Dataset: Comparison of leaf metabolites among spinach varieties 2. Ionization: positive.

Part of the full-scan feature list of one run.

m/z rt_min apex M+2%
460.691 29.93 2.2e4 -
215.842 29.93 1.9e4 -
809.395 29.96 1.8e4 -
460.670 29.99 2.8e4 -
541.281 30.02 4.2e4 -
614.200 30.02 3.9e4 -
502.535 30.02 2.5e4 -
179.869 30.02 1.4e4 -
394.858 30.05 4.5e4 -
502.542 30.05 4.0e4 -
460.665 30.05 3.1e4 -
368.535 30.05 2.9e4 -
539.596 30.05 1.9e4 -
345.504 30.05 1.7e4 -
1294.601 30.08 2.5e4 -
425.222 30.08 2.4e4 -
425.229 30.10 2.3e4 -
539.609 30.13 1.8e4 -
789.692 30.16 3.2e4 -
551.352 30.16 1.7e4 -
541.280 30.22 3.7e4 -
269.798 30.25 1.6e4 -
266.233 30.25 1.4e4 -
614.242 30.28 4.5e4 -
552.819 30.28 4.0e4 -
394.876 30.28 3.8e4 -
502.566 30.28 2.9e4 -
236.185 30.28 2.8e4 -
425.249 30.28 2.8e4 -
368.551 30.28 2.4e4 -
381.036 30.31 2.0e4 -
502.559 30.33 2.9e4 -
789.703 30.36 2.9e4 -
690.976 30.39 3.1e4 -
552.784 30.39 2.7e4 -
539.578 30.39 1.4e4 -
611.287 30.42 2.2e4 -
469.354 30.42 1.7e4 -
690.964 30.48 2.1e4 -
179.869 30.48 1.6e4 -
394.857 30.50 2.8e4 -
921.303 30.50 2.7e4 -
502.537 30.50 2.7e4 -
460.664 30.50 2.1e4 -
539.599 30.50 2.0e4 -
502.544 30.53 2.3e4 -
552.784 30.53 2.2e4 -
552.816 30.59 4.0e4 -
789.728 30.59 3.7e4 -
394.875 30.59 3.3e4 -
394.882 30.59 2.1e4 -
266.233 30.59 1.9e4 -
552.828 30.59 1.7e4 -
368.544 30.59 1.6e4 -
1097.706 30.59 1.4e4 -
539.616 30.59 1.4e4 -
460.694 30.62 1.4e4 -
368.552 30.62 1.4e4 -
614.253 30.65 2.6e4 -
691.036 30.65 2.2e4 -
502.576 30.65 1.6e4 -
179.870 30.68 1.3e4 -
551.352 30.70 1.6e4 -
541.615 30.73 1.6e4 -
394.861 30.79 3.4e4 -
425.234 30.79 2.8e4 -
460.669 30.79 2.5e4 -
469.354 30.79 2.1e4 -
729.276 30.82 2.3e4 -
345.515 30.82 1.6e4 -
327.641 30.82 1.4e4 -
789.712 30.84 4.0e4 -
394.871 30.84 3.5e4 -
425.244 30.84 2.9e4 -
368.546 30.84 2.4e4 -
269.802 30.84 2.0e4 -
502.560 30.87 3.1e4 -
359.737 30.87 2.6e4 -
425.257 30.87 1.9e4 -
266.233 30.87 1.4e4 -
691.000 30.90 4.6e4 -
552.805 30.90 3.8e4 -
1381.966 30.90 3.5e4 -
425.238 30.93 3.4e4 -
368.541 30.93 2.9e4 -
502.552 30.93 2.6e4 -
345.508 30.93 1.7e4 -
921.325 30.96 3.3e4 -
502.553 30.99 3.5e4 -
460.673 30.99 3.3e4 -
1132.736 30.99 1.6e4 -
425.245 31.02 2.9e4 -
460.682 31.02 2.6e4 -
691.032 31.05 3.0e4 -
394.887 31.05 1.8e4 -
460.698 31.05 1.6e4 -
1105.639 31.05 1.6e4 -
993.151 31.07 3.6e4 -
539.592 31.07 2.0e4 -
614.248 31.07 1.8e4 -
460.690 31.07 1.3e4 -
993.555 31.10 3.6e4 -
993.354 31.10 3.5e4 -
614.204 31.10 3.3e4 -
789.682 31.10 2.5e4 -
552.785 31.10 2.1e4 -
992.552 31.10 2.1e4 -
179.869 31.13 1.8e4 -
381.036 31.13 1.8e4 -
539.578 31.13 1.4e4 -
683.160 31.16 3.6e4 -
266.233 31.16 1.5e4 -
460.675 31.19 2.8e4 -
368.534 31.22 2.6e4 -
269.800 31.22 1.9e4 -
215.845 31.22 1.4e4 -
541.280 31.24 4.5e4 -
394.865 31.24 4.0e4 -
992.750 31.24 3.6e4 -
325.184 31.24 1.4e4 -
614.206 31.27 3.2e4 -
394.858 31.27 3.1e4 -
1381.934 31.30 2.9e4 -
502.543 31.30 2.9e4 -
345.499 31.30 1.5e4 -
394.854 31.33 3.2e4 -
425.231 31.33 3.0e4 -
1105.561 31.33 2.6e4 -
368.532 31.33 2.1e4 -
747.287 31.38 1.4e4 -
460.663 31.41 2.8e4 -
345.500 31.41 1.6e4 -
1097.707 31.41 1.4e4 -
789.690 31.44 3.7e4 -
460.658 31.44 2.1e4 -
269.806 31.44 1.7e4 -
154.174 31.44 1.4e4 -
614.234 31.47 3.8e4 -
552.810 31.47 3.5e4 -
541.281 31.49 4.4e4 -
828.422 31.49 1.7e4 -
789.675 31.52 3.9e4 -
552.778 31.52 3.8e4 -
921.280 31.52 3.3e4 -
425.220 31.52 3.0e4 -
394.846 31.52 3.0e4 -
1105.525 31.52 3.0e4 -
368.523 31.52 2.2e4 -
394.841 31.52 1.8e4 -
425.214 31.52 1.7e4 -
460.645 31.52 1.5e4 -
345.492 31.52 1.3e4 -
1105.561 31.58 2.6e4 -
551.352 31.58 2.0e4 -
215.842 31.58 1.8e4 -
345.503 31.58 1.3e4 -
614.207 31.61 4.2e4 -
552.790 31.61 3.8e4 -
425.225 31.61 3.1e4 -
502.536 31.61 2.5e4 -
552.798 31.66 3.0e4 -
713.171 31.69 1.7e4 -
552.816 31.75 3.9e4 -
502.561 31.75 3.0e4 -
921.343 31.75 2.4e4 -
541.614 31.75 2.0e4 -
691.035 31.78 3.9e4 -
552.831 31.78 3.4e4 -
394.882 31.78 2.9e4 -
425.257 31.78 2.3e4 -
460.683 31.78 2.1e4 -
502.574 31.78 2.0e4 -
539.583 31.78 1.4e4 -
266.233 31.78 1.3e4 -
460.688 31.78 1.3e4 -
614.200 31.81 3.9e4 -
460.655 31.81 1.9e4 -
425.240 31.84 2.1e4 -
551.854 31.84 1.4e4 -
405.458 31.84 1.3e4 -
394.855 31.86 2.6e4 -
502.566 31.89 2.2e4 -
269.802 31.89 2.2e4 -
425.250 31.89 2.1e4 -
381.036 31.89 1.6e4 -
921.320 31.92 3.2e4 -
539.600 31.92 2.4e4 -
269.805 31.92 1.8e4 -
1132.735 31.92 1.3e4 -
236.184 31.95 2.4e4 -
1381.974 31.98 3.0e4 -
394.870 31.98 2.6e4 -
812.418 32.01 2.8e4 -
394.867 32.01 2.4e4 -
154.174 32.01 1.3e4 -
325.183 32.03 1.4e4 -
394.862 32.06 3.9e4 -
1381.937 32.06 3.7e4 -
667.130 32.06 2.2e4 -
345.506 32.06 2.1e4 -
